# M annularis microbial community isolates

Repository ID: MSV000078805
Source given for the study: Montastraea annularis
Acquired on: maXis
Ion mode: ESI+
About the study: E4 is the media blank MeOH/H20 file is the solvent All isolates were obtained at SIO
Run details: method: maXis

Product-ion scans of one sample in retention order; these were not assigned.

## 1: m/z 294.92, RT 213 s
158.92 | 999; 250.93 | 948; 214.92 | 845; 263.07 | 794; 270.92 | 730; 238.41 | 717; 198.93 | 704; 278.96 | 666; 233.89 | 653; 266.95 | 653;
257.26 | 628; 278.40 | 615; 134.94 | 602; 140.91 | 602; 234.94 | 602; 170.92 | 577; 268.95 | 577; 165.09 | 563; 232.93 | 563; 247.10 | 551;
278.91 | 551; 166.72 | 538; 194.90 | 538; 186.93 | 525; 272.44 | 500; 248.94 | 487; 249.06 | 487; 288.88 | 461; 176.94 | 448; 195.78 | 435;
282.14 | 397; 196.07 | 384; 243.07 | 384; 294.92 | 384; 277.39 | 359; 225.45 | 333

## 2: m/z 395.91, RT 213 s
377.90 | 999; 365.88 | 604; 346.89 | 596; 354.88 | 596; 238.42 | 588; 368.51 | 571; 378.90 | 546; 355.88 | 520; 372.89 | 504; 126.76 | 479;
299.91 | 470; 346.87 | 470; 155.07 | 453; 321.37 | 453; 291.40 | 445; 336.87 | 428; 334.01 | 420; 360.52 | 420; 296.89 | 411; 359.18 | 411;
310.91 | 403; 337.88 | 403; 285.18 | 395; 350.04 | 395; 346.83 | 378; 360.85 | 369; 351.02 | 361; 359.89 | 361; 377.15 | 361; 318.86 | 353;
327.04 | 353; 366.86 | 353; 258.92 | 344; 357.86 | 344; 360.89 | 344; 361.86 | 336

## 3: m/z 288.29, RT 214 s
288.29 | 999; 216.94 | 416; 244.94 | 411; 217.41 | 372; 278.96 | 350; 232.48 | 344; 262.94 | 344; 176.43 | 333; 200.97 | 333; 250.91 | 322;
267.95 | 311; 221.05 | 300; 240.43 | 300; 281.96 | 294; 228.91 | 289; 229.04 | 289; 172.93 | 272; 268.92 | 261; 208.95 | 255; 241.03 | 255;
246.91 | 255; 175.95 | 244; 198.93 | 244; 247.42 | 244; 211.96 | 239; 240.92 | 233; 259.47 | 233; 275.08 | 233; 232.93 | 228; 263.02 | 228;
265.92 | 228; 239.94 | 222; 240.01 | 222; 234.95 | 216; 210.40 | 211; 271.99 | 211

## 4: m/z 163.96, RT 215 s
133.98 | 999; 142.99 | 424; 145.96 | 404; 138.02 | 342; 140.57 | 311; 152.08 | 253; 144.00 | 249; 134.48 | 245; 131.56 | 237; 133.56 | 237;
111.05 | 233; 114.04 | 233; 130.56 | 218; 134.99 | 210; 116.55 | 206; 135.48 | 206; 131.49 | 202; 124.55 | 194; 155.46 | 194; 157.04 | 194;
151.57 | 187; 159.08 | 183; 149.57 | 175; 106.96 | 171; 120.06 | 167; 136.41 | 167; 138.13 | 167; 97.97 | 163; 124.01 | 163; 159.50 | 163;
135.02 | 152; 143.12 | 148; 124.97 | 144; 136.70 | 140; 161.10 | 140; 141.96 | 136

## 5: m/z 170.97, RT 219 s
130.01 | 999; 148.02 | 688; 134.94 | 494; 170.97 | 383; 116.93 | 289; 115.97 | 283; 145.49 | 283; 161.64 | 255; 117.93 | 239; 171.06 | 222;
126.44 | 205; 154.91 | 205; 157.62 | 205; 163.80 | 205; 149.98 | 200; 134.96 | 189; 152.95 | 161; 116.54 | 155; 154.73 | 155; 116.98 | 105;
127.01 | 89; 130.30 | 83

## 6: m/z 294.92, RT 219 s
158.93 | 999; 234.95 | 704; 232.43 | 660; 250.94 | 617; 214.92 | 608; 251.91 | 539; 294.92 | 521; 295.23 | 521; 169.92 | 504; 262.93 | 495;
187.12 | 469; 118.00 | 460; 266.40 | 452; 292.10 | 452; 260.92 | 443; 216.89 | 434; 257.88 | 434; 257.24 | 426; 158.96 | 417; 254.42 | 417;
244.41 | 408; 151.11 | 400; 171.00 | 391; 194.00 | 391; 217.95 | 391; 243.16 | 382; 248.95 | 382; 250.41 | 374; 279.22 | 374; 278.90 | 365;
129.61 | 356; 267.92 | 356; 295.08 | 356; 195.10 | 348; 247.91 | 348; 290.45 | 348

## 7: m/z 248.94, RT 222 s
200.95 | 999; 212.92 | 744; 214.92 | 703; 191.94 | 693; 242.95 | 673; 248.94 | 591; 241.93 | 581; 182.93 | 571; 233.45 | 560; 203.94 | 550;
214.95 | 550; 163.96 | 530; 107.17 | 520; 188.44 | 520; 231.25 | 520; 206.06 | 510; 249.04 | 510; 171.11 | 500; 203.65 | 500; 238.93 | 489;
188.09 | 479; 221.09 | 479; 185.63 | 469; 201.06 | 469; 158.93 | 449; 248.90 | 438; 219.90 | 408; 233.05 | 408; 235.45 | 408; 246.15 | 408;
249.13 | 408; 164.92 | 398; 208.95 | 398; 234.96 | 398; 217.04 | 387; 249.19 | 387

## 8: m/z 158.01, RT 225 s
133.98 | 999; 106.99 | 706; 142.99 | 659; 124.97 | 460; 115.96 | 324; 105.73 | 319; 116.98 | 319; 136.48 | 288; 141.02 | 277; 134.94 | 261;
97.97 | 256; 134.50 | 256; 136.95 | 251; 125.96 | 246; 110.01 | 230; 152.96 | 230; 155.00 | 225; 143.48 | 199; 145.49 | 194; 100.60 | 178;
109.95 | 178; 140.95 | 162; 117.25 | 125; 145.97 | 120; 100.02 | 84; 136.92 | 78; 134.45 | 73; 101.94 | 68; 120.02 | 68; 94.95 | 26

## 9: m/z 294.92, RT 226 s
214.92 | 999; 278.91 | 908; 232.93 | 590; 250.94 | 545; 267.92 | 515; 224.91 | 469; 276.13 | 454; 251.91 | 439; 233.15 | 431; 181.00 | 424;
158.94 | 409; 280.94 | 409; 249.88 | 394; 241.46 | 386; 293.24 | 386; 261.91 | 379; 272.92 | 379; 283.92 | 379; 120.43 | 356; 253.59 | 356;
269.93 | 356; 262.42 | 340; 263.40 | 340; 234.96 | 333; 250.14 | 333; 253.89 | 333; 260.91 | 325; 271.93 | 318; 273.95 | 318; 281.44 | 318;
295.03 | 318; 170.92 | 310; 239.96 | 303; 244.10 | 303; 276.91 | 303; 258.90 | 295

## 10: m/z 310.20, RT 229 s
310.20 | 999; 294.92 | 244; 276.91 | 236; 269.92 | 210; 297.06 | 137; 248.89 | 127; 259.89 | 123; 278.31 | 123; 304.23 | 123; 287.56 | 113;
194.91 | 111; 225.53 | 107; 233.54 | 105; 264.39 | 105; 217.11 | 103; 290.90 | 103; 291.91 | 103; 216.89 | 101; 256.05 | 101; 241.73 | 99;
278.55 | 99; 128.04 | 97; 168.01 | 97; 254.91 | 97; 266.41 | 97; 153.41 | 95; 290.06 | 95; 287.24 | 93; 253.91 | 91; 259.00 | 91;
260.91 | 91; 261.41 | 91; 273.44 | 91; 222.42 | 89; 233.95 | 89; 293.53 | 89

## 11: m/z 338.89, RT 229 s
290.90 | 999; 295.92 | 752; 319.41 | 583; 288.42 | 574; 305.89 | 574; 286.93 | 554; 280.91 | 534; 310.40 | 524; 339.28 | 514; 326.49 | 504;
330.89 | 504; 258.94 | 485; 307.92 | 485; 313.31 | 485; 290.97 | 475; 300.90 | 475; 331.91 | 465; 136.78 | 455; 287.11 | 455; 303.93 | 455;
315.54 | 445; 276.95 | 435; 290.93 | 435; 336.94 | 435; 284.54 | 415; 336.28 | 415; 157.08 | 406; 200.94 | 396; 278.87 | 396; 338.56 | 396;
115.68 | 386; 276.90 | 386; 278.91 | 386; 306.91 | 386; 240.17 | 376; 264.39 | 376

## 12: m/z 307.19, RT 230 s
286.94 | 999; 184.07 | 644; 251.91 | 644; 207.89 | 634; 128.04 | 591; 264.90 | 580; 104.06 | 569; 260.53 | 548; 307.19 | 526; 267.55 | 516;
243.15 | 505; 285.24 | 505; 154.03 | 494; 248.90 | 483; 250.96 | 483; 276.45 | 483; 222.91 | 473; 300.93 | 462; 240.19 | 451; 250.91 | 451;
262.01 | 451; 274.92 | 451; 304.94 | 451; 218.92 | 440; 247.14 | 440; 248.96 | 440; 258.00 | 440; 172.12 | 430; 306.95 | 430; 283.04 | 419;
205.79 | 398; 218.87 | 398; 266.15 | 398; 288.19 | 398; 244.94 | 387; 191.53 | 376

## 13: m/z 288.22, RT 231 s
106.05 | 999; 288.21 | 418; 244.94 | 322; 264.00 | 317; 183.18 | 307; 217.92 | 298; 231.40 | 279; 242.92 | 279; 107.05 | 264; 166.93 | 240;
238.93 | 240; 267.92 | 230; 256.15 | 226; 258.93 | 226; 220.93 | 221; 229.91 | 221; 269.92 | 221; 113.06 | 216; 220.03 | 216; 224.08 | 216;
130.91 | 211; 228.89 | 211; 244.90 | 211; 271.21 | 211; 108.21 | 207; 273.95 | 202; 288.30 | 202; 270.91 | 197; 95.09 | 192; 245.93 | 192;
247.90 | 192; 285.98 | 192; 245.11 | 187; 264.91 | 178; 274.57 | 178; 140.11 | 173

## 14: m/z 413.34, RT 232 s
413.34 | 999; 388.89 | 361; 377.31 | 339; 115.09 | 335; 395.33 | 306; 396.32 | 263; 346.87 | 214; 348.87 | 214; 360.87 | 207; 374.87 | 204;
375.89 | 200; 387.89 | 197; 141.02 | 194; 328.33 | 194; 413.27 | 191; 144.61 | 187; 306.91 | 184; 354.89 | 181; 369.51 | 181; 303.83 | 177;
390.37 | 177; 392.85 | 164; 338.58 | 161; 366.37 | 161; 413.28 | 161; 343.88 | 158; 377.89 | 158; 300.19 | 155; 330.89 | 155; 382.35 | 155;
116.09 | 151; 225.08 | 151; 255.65 | 151; 280.12 | 151; 377.43 | 151; 395.91 | 151

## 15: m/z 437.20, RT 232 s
437.19 | 999; 391.53 | 503; 335.49 | 461; 378.88 | 461; 387.54 | 447; 414.90 | 419; 359.35 | 405; 337.89 | 391; 275.34 | 384; 306.91 | 384;
332.87 | 384; 314.88 | 377; 329.15 | 377; 421.15 | 370; 396.88 | 356; 322.88 | 335; 333.88 | 335; 380.87 | 335; 347.86 | 321; 394.50 | 321;
434.87 | 321; 389.86 | 314; 350.87 | 307; 394.84 | 307; 364.87 | 300; 395.92 | 300; 398.03 | 300; 351.88 | 293; 402.18 | 293; 245.14 | 286;
312.40 | 286; 368.61 | 286; 241.93 | 280; 271.09 | 280; 343.85 | 280; 371.54 | 280

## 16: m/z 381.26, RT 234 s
381.26 | 999; 266.93 | 786; 327.88 | 670; 300.87 | 627; 370.88 | 584; 338.85 | 563; 236.05 | 553; 321.19 | 553; 282.85 | 542; 296.88 | 521;
320.89 | 521; 298.33 | 510; 171.08 | 500; 319.87 | 500; 339.01 | 500; 360.86 | 500; 171.07 | 489; 310.87 | 489; 306.45 | 478; 351.37 | 478;
368.98 | 478; 321.89 | 468; 246.86 | 457; 293.92 | 457; 300.90 | 457; 316.22 | 457; 271.28 | 436; 331.21 | 436; 342.04 | 436; 350.88 | 436;
364.87 | 436; 379.75 | 436; 381.03 | 436; 295.20 | 425; 362.85 | 425; 295.88 | 414

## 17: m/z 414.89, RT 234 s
119.09 | 999; 135.08 | 325; 120.09 | 239; 369.54 | 162; 370.87 | 148; 309.90 | 125; 334.94 | 123; 147.06 | 118; 366.88 | 116; 333.53 | 114;
365.14 | 112; 396.87 | 112; 133.06 | 109; 256.88 | 109; 281.88 | 109; 378.84 | 109; 312.93 | 107; 369.35 | 107; 372.84 | 107; 223.92 | 102;
355.04 | 102; 370.79 | 102; 371.15 | 102; 322.11 | 100; 415.21 | 100; 334.82 | 98; 391.87 | 98; 104.07 | 96; 107.09 | 96; 332.86 | 96;
358.87 | 96; 413.28 | 96; 282.15 | 93; 370.89 | 93; 413.22 | 93; 239.11 | 91

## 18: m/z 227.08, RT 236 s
184.97 | 999; 207.98 | 392; 156.98 | 300; 166.96 | 265; 214.47 | 222; 171.96 | 219; 186.95 | 219; 189.97 | 215; 196.94 | 212; 209.93 | 212;
185.96 | 205; 140.97 | 201; 165.94 | 198; 162.30 | 194; 187.44 | 191; 205.93 | 191; 184.94 | 187; 215.94 | 187; 193.94 | 180; 227.16 | 180;
213.77 | 173; 184.49 | 169; 190.60 | 166; 206.44 | 166; 167.95 | 162; 195.91 | 162; 145.93 | 159; 192.95 | 159; 196.46 | 159; 200.94 | 159;
101.95 | 155; 147.41 | 155; 180.56 | 155; 131.97 | 152; 144.00 | 152; 188.95 | 152

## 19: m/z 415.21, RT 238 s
119.09 | 999; 370.87 | 588; 331.12 | 551; 368.36 | 514; 342.82 | 504; 361.20 | 504; 107.08 | 495; 356.87 | 486; 356.93 | 476; 392.87 | 448;
362.62 | 430; 368.89 | 430; 329.85 | 411; 270.89 | 401; 415.22 | 401; 398.89 | 392; 268.99 | 383; 320.89 | 373; 382.89 | 373; 396.88 | 373;
357.88 | 355; 360.87 | 355; 374.08 | 355; 312.92 | 345; 162.94 | 336; 358.88 | 327; 302.43 | 318; 397.88 | 318; 413.27 | 318; 247.05 | 308;
367.23 | 308; 378.87 | 308; 369.88 | 299; 262.87 | 280; 364.87 | 280; 389.89 | 280

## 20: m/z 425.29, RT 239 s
425.29 | 999; 403.35 | 390; 382.83 | 370; 215.09 | 351; 325.32 | 344; 401.16 | 344; 337.21 | 337; 342.83 | 331; 403.16 | 331; 278.86 | 324;
405.86 | 304; 332.89 | 298; 344.36 | 298; 368.85 | 298; 371.86 | 298; 375.87 | 291; 350.43 | 284; 390.39 | 284; 329.90 | 278; 376.36 | 278;
288.92 | 258; 297.21 | 251; 327.88 | 251; 342.25 | 251; 361.88 | 251; 296.76 | 225; 314.89 | 225; 367.37 | 225; 367.81 | 218; 341.23 | 212;
350.90 | 212; 360.25 | 212; 243.09 | 199; 318.90 | 199; 396.85 | 199; 362.84 | 185

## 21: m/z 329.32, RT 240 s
268.26 | 999; 294.40 | 550; 296.92 | 550; 225.85 | 474; 307.89 | 466; 308.90 | 466; 109.11 | 457; 260.91 | 440; 260.97 | 432; 288.89 | 432;
299.91 | 432; 291.22 | 423; 242.91 | 406; 279.89 | 406; 285.91 | 406; 288.92 | 406; 301.64 | 406; 132.99 | 398; 227.89 | 390; 169.93 | 381;
289.22 | 372; 245.88 | 364; 251.91 | 364; 269.41 | 364; 270.42 | 364; 309.89 | 364; 329.25 | 339; 329.20 | 330; 189.09 | 322; 263.91 | 322;
269.26 | 322; 290.90 | 322; 268.31 | 313; 289.90 | 313; 304.90 | 313; 329.31 | 313

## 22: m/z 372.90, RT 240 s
356.89 | 999; 354.89 | 815; 336.88 | 599; 330.40 | 515; 356.85 | 515; 372.90 | 446; 285.50 | 438; 288.90 | 415; 261.91 | 407; 190.55 | 392;
256.87 | 392; 355.89 | 392; 337.26 | 384; 342.37 | 377; 332.01 | 369; 341.89 | 369; 348.88 | 369; 373.20 | 369; 165.01 | 361; 308.90 | 353;
314.56 | 338; 324.88 | 338; 133.06 | 330; 184.47 | 330; 317.92 | 330; 346.87 | 330; 200.97 | 323; 336.91 | 315; 164.48 | 307; 242.88 | 307;
275.45 | 307; 290.91 | 307; 299.38 | 307; 134.94 | 300; 303.12 | 277; 131.00 | 269

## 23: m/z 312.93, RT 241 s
294.92 | 999; 276.91 | 872; 312.93 | 585; 258.90 | 326; 259.90 | 299; 296.91 | 299; 252.42 | 251; 290.90 | 251; 299.90 | 239; 221.92 | 235;
308.38 | 227; 308.92 | 223; 313.33 | 215; 292.41 | 211; 231.41 | 207; 283.92 | 207; 254.87 | 203; 231.13 | 195; 281.91 | 187; 313.24 | 187;
241.94 | 179; 311.26 | 175; 304.22 | 167; 311.12 | 167; 174.90 | 163; 263.60 | 159; 277.91 | 159; 196.92 | 155; 224.92 | 155; 306.89 | 147;
171.48 | 139; 269.91 | 139; 294.66 | 139; 294.95 | 135; 189.47 | 131; 207.87 | 127

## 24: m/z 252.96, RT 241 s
234.95 | 999; 216.94 | 752; 198.93 | 336; 232.94 | 234; 252.96 | 204; 186.92 | 177; 218.94 | 164; 212.92 | 161; 201.95 | 158; 222.92 | 158;
231.43 | 153; 172.98 | 150; 192.56 | 150; 231.93 | 150; 233.94 | 148; 156.99 | 145; 250.94 | 145; 180.92 | 142; 147.93 | 140; 187.90 | 137;
200.94 | 134; 244.94 | 134; 236.86 | 132; 227.43 | 129; 208.92 | 126; 232.96 | 126; 107.77 | 118; 214.92 | 118; 237.43 | 118; 235.95 | 113;
247.09 | 113; 148.06 | 110; 152.98 | 107; 230.93 | 107; 236.94 | 107; 204.41 | 105

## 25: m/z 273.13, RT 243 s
234.95 | 999; 257.97 | 515; 216.94 | 368; 252.96 | 269; 214.92 | 247; 246.11 | 203; 136.06 | 200; 225.13 | 194; 255.12 | 184; 224.90 | 181;
243.10 | 178; 208.07 | 172; 208.97 | 169; 251.91 | 169; 264.12 | 169; 256.87 | 162; 259.50 | 162; 259.94 | 156; 270.92 | 153; 232.92 | 150;
253.02 | 150; 236.99 | 147; 100.94 | 140; 212.83 | 140; 222.94 | 140; 230.86 | 140; 234.14 | 140; 236.11 | 140; 247.92 | 140; 249.43 | 137;
267.91 | 137; 270.97 | 134; 134.94 | 131; 166.48 | 131; 187.92 | 131; 247.90 | 131

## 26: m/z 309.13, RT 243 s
286.93 | 999; 283.99 | 759; 307.23 | 679; 309.13 | 679; 287.91 | 669; 283.92 | 589; 254.88 | 569; 298.91 | 569; 246.93 | 559; 240.93 | 549;
263.87 | 549; 291.90 | 549; 250.91 | 539; 298.40 | 539; 218.88 | 529; 299.90 | 529; 264.12 | 509; 275.07 | 500; 259.41 | 480; 269.92 | 480;
242.90 | 470; 260.96 | 470; 275.23 | 470; 241.02 | 460; 282.91 | 460; 236.87 | 450; 258.93 | 450; 260.91 | 450; 274.92 | 450; 286.47 | 440;
307.20 | 420; 220.89 | 410; 223.93 | 410; 233.15 | 410; 264.90 | 410; 297.94 | 410

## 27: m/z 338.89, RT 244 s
296.92 | 999; 313.20 | 805; 308.91 | 796; 295.91 | 675; 297.90 | 647; 310.95 | 629; 260.91 | 620; 276.91 | 583; 294.93 | 574; 299.83 | 500;
310.40 | 500; 299.92 | 490; 249.07 | 472; 314.94 | 462; 295.94 | 435; 310.90 | 435; 312.92 | 416; 331.23 | 416; 292.38 | 398; 311.41 | 398;
263.17 | 389; 292.89 | 389; 306.95 | 370; 312.87 | 351; 318.95 | 342; 336.95 | 342; 242.92 | 333; 272.89 | 333; 303.44 | 333; 319.14 | 333;
337.17 | 333; 263.41 | 324; 291.89 | 324; 279.86 | 314; 306.86 | 296; 274.88 | 287

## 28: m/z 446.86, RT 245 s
414.86 | 999; 383.14 | 719; 388.86 | 619; 339.85 | 589; 341.87 | 579; 389.31 | 559; 428.83 | 549; 359.93 | 539; 235.92 | 529; 434.46 | 529;
320.89 | 509; 355.86 | 509; 430.17 | 509; 420.64 | 500; 338.24 | 490; 390.88 | 490; 432.86 | 490; 395.84 | 480; 232.94 | 460; 272.42 | 450;
360.38 | 450; 271.92 | 440; 445.28 | 440; 347.02 | 430; 387.85 | 420; 444.84 | 420; 445.24 | 420; 351.38 | 410; 380.83 | 410; 447.17 | 410;
354.86 | 400; 387.18 | 400; 417.00 | 400; 430.86 | 400; 206.99 | 390; 243.58 | 390

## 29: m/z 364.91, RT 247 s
329.40 | 999; 318.73 | 539; 326.90 | 521; 334.89 | 513; 300.90 | 495; 224.42 | 478; 256.83 | 478; 305.86 | 460; 320.90 | 452; 340.88 | 452;
293.40 | 443; 330.39 | 443; 312.88 | 426; 341.41 | 417; 145.95 | 408; 337.92 | 408; 363.15 | 408; 148.54 | 391; 272.20 | 391; 323.86 | 391;
332.40 | 391; 329.88 | 382; 325.87 | 374; 330.89 | 374; 345.36 | 374; 353.38 | 374; 336.91 | 365; 365.23 | 365; 339.86 | 348; 352.02 | 348;
213.58 | 339; 262.38 | 339; 327.92 | 339; 359.90 | 339; 169.62 | 330; 241.13 | 330

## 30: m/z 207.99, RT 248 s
184.97 | 999; 134.94 | 497; 156.98 | 475; 125.98 | 441; 186.96 | 364; 136.95 | 348; 180.95 | 337; 181.58 | 337; 192.91 | 337; 176.98 | 326;
138.96 | 309; 175.96 | 304; 125.94 | 298; 134.92 | 298; 185.43 | 298; 167.93 | 292; 183.95 | 292; 119.32 | 270; 149.06 | 265; 101.61 | 260;
208.08 | 260; 120.95 | 254; 122.92 | 254; 167.02 | 254; 129.02 | 248; 192.94 | 248; 166.95 | 243; 160.06 | 237; 161.96 | 232; 164.98 | 232;
194.91 | 232; 122.95 | 226; 145.07 | 221; 188.98 | 221; 186.63 | 215; 201.92 | 210

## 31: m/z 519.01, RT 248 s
507.49 | 999; 455.09 | 571; 457.84 | 504; 445.78 | 487; 429.44 | 453; 501.23 | 453; 423.03 | 420; 435.83 | 403; 498.50 | 386; 162.02 | 378;
429.82 | 378; 457.92 | 378; 459.50 | 378; 330.21 | 361; 421.16 | 353; 483.79 | 344; 426.80 | 327; 449.18 | 327; 458.81 | 327; 411.82 | 319;
456.31 | 311; 464.81 | 311; 467.31 | 302; 321.88 | 294; 450.84 | 294; 465.20 | 294; 428.80 | 285; 452.83 | 277; 460.81 | 277; 411.27 | 269;
456.81 | 260; 480.85 | 260; 498.98 | 252; 490.79 | 243; 517.12 | 235; 385.84 | 210

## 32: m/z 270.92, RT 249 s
140.96 | 999; 239.47 | 730; 174.99 | 709; 187.95 | 698; 190.24 | 634; 271.15 | 612; 195.10 | 580; 212.92 | 569; 234.14 | 559; 252.41 | 548;
252.44 | 537; 224.91 | 505; 230.94 | 505; 256.71 | 505; 119.96 | 473; 196.39 | 473; 214.91 | 473; 216.91 | 451; 244.93 | 440; 265.96 | 440;
225.94 | 430; 234.95 | 430; 258.95 | 430; 208.95 | 419; 235.95 | 408; 259.42 | 408; 190.94 | 398; 242.92 | 398; 155.86 | 387; 250.94 | 387;
193.00 | 376; 232.94 | 376; 201.86 | 344; 210.88 | 344; 227.97 | 344; 252.98 | 344

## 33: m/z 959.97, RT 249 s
959.97 | 999; 811.11 | 335; 784.08 | 322; 800.98 | 302; 859.05 | 295; 637.10 | 282; 785.29 | 282; 874.62 | 255; 760.69 | 241; 795.12 | 241;
866.65 | 241; 890.61 | 235; 710.18 | 228; 916.69 | 228; 921.60 | 221; 859.87 | 215; 863.32 | 215; 784.70 | 208; 960.11 | 201; 946.33 | 194;
817.13 | 188; 900.52 | 181; 903.57 | 181; 118.98 | 121; 711.72 | 121; 793.03 | 114; 792.88 | 107; 806.67 | 107; 959.69 | 94; 946.38 | 67

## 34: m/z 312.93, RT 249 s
294.92 | 999; 312.93 | 893; 276.92 | 873; 258.90 | 483; 152.65 | 450; 261.41 | 430; 295.92 | 404; 251.92 | 377; 285.90 | 377; 217.05 | 370;
217.91 | 370; 292.42 | 370; 313.24 | 370; 154.03 | 364; 264.92 | 351; 311.13 | 351; 313.33 | 344; 274.13 | 311; 300.91 | 311; 232.94 | 304;
273.43 | 304; 255.12 | 298; 289.96 | 298; 278.91 | 291; 140.91 | 284; 260.92 | 284; 308.93 | 284; 276.36 | 278; 277.91 | 278; 244.92 | 271;
282.91 | 271; 248.90 | 265; 264.39 | 265; 272.89 | 265; 311.25 | 265; 214.91 | 258

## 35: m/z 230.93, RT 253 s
191.94 | 999; 184.94 | 596; 219.94 | 546; 164.93 | 529; 218.64 | 487; 199.93 | 470; 177.10 | 445; 184.12 | 445; 150.98 | 428; 197.96 | 420;
204.94 | 420; 184.96 | 411; 200.95 | 403; 188.02 | 395; 200.48 | 378; 217.44 | 378; 160.11 | 361; 195.63 | 361; 134.60 | 353; 191.04 | 353;
194.91 | 353; 186.93 | 344; 168.93 | 336; 172.07 | 336; 188.61 | 302; 209.95 | 302; 229.15 | 302; 190.89 | 294; 178.92 | 285; 193.98 | 285;
211.86 | 285; 174.99 | 277; 212.96 | 277; 182.93 | 269; 227.96 | 243; 228.97 | 227

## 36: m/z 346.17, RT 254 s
346.16 | 999; 337.15 | 768; 290.90 | 663; 101.61 | 485; 223.94 | 455; 317.23 | 447; 291.92 | 403; 182.03 | 388; 310.89 | 373; 250.87 | 365;
270.93 | 365; 322.42 | 358; 198.95 | 350; 249.90 | 343; 305.92 | 343; 313.89 | 343; 265.64 | 328; 305.26 | 328; 215.07 | 320; 300.90 | 320;
337.87 | 320; 266.93 | 313; 187.13 | 306; 279.07 | 291; 306.85 | 283; 256.88 | 276; 305.11 | 276; 319.05 | 276; 238.23 | 246; 313.94 | 231;
251.86 | 216; 228.07 | 209; 282.93 | 201; 300.92 | 201; 311.19 | 201; 303.24 | 142

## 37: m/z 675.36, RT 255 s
675.35 | 999; 347.10 | 170; 632.75 | 141; 279.07 | 134; 123.12 | 112; 538.58 | 102; 600.52 | 102; 524.74 | 100; 562.77 | 95; 643.70 | 95;
577.78 | 92; 675.13 | 92; 613.11 | 90; 578.82 | 85; 497.71 | 80; 668.49 | 80; 513.31 | 73; 334.61 | 70; 630.72 | 70; 651.40 | 70;
365.10 | 68; 531.87 | 68; 349.08 | 63; 515.29 | 61; 621.09 | 58; 515.54 | 56; 517.47 | 53; 437.18 | 51; 668.87 | 51; 632.11 | 49;
665.76 | 44; 568.07 | 36; 305.08 | 34; 664.38 | 32; 97.72 | 15

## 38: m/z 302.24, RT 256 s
106.05 | 999; 245.90 | 795; 302.23 | 679; 240.44 | 621; 170.16 | 582; 272.89 | 572; 222.94 | 562; 257.93 | 562; 170.99 | 514; 194.91 | 504;
242.41 | 504; 223.21 | 485; 235.44 | 485; 236.94 | 475; 286.53 | 475; 172.94 | 466; 270.42 | 437; 241.23 | 427; 264.38 | 417; 281.43 | 417;
302.29 | 417; 231.90 | 407; 125.02 | 398; 198.94 | 388; 258.92 | 388; 282.55 | 388; 285.22 | 388; 281.40 | 378; 162.94 | 369; 283.91 | 369;
254.40 | 349; 282.90 | 349; 284.24 | 330; 200.90 | 301; 302.35 | 301; 107.05 | 291

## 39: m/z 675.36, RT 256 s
675.35 | 999; 437.77 | 146; 390.59 | 144; 147.03 | 142; 651.98 | 125; 675.44 | 118; 470.06 | 116; 529.73 | 116; 618.73 | 110; 495.81 | 107;
675.50 | 105; 306.38 | 103; 577.25 | 103; 369.84 | 95; 349.08 | 92; 638.76 | 92; 109.66 | 90; 387.84 | 90; 427.54 | 88; 229.03 | 86;
513.30 | 86; 608.45 | 84; 536.29 | 82; 517.13 | 80; 597.76 | 80; 651.17 | 80; 542.78 | 77; 612.92 | 77; 638.43 | 77; 515.28 | 73;
661.44 | 73; 239.16 | 71; 358.20 | 71; 511.74 | 71; 629.74 | 71; 657.01 | 71

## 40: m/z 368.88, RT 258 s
346.16 | 999; 353.01 | 669; 133.10 | 628; 321.39 | 618; 344.25 | 546; 360.32 | 536; 332.54 | 525; 354.90 | 525; 341.23 | 515; 259.13 | 505;
350.52 | 505; 346.67 | 494; 328.92 | 474; 311.22 | 463; 312.38 | 453; 347.16 | 453; 341.65 | 443; 276.91 | 433; 336.88 | 433; 298.37 | 422;
246.89 | 412; 335.37 | 412; 369.26 | 402; 324.23 | 391; 200.95 | 381; 310.87 | 381; 320.19 | 371; 329.13 | 371; 350.25 | 371; 268.26 | 360;
332.84 | 350; 333.29 | 350; 270.85 | 340; 308.91 | 340; 322.11 | 340; 368.88 | 330
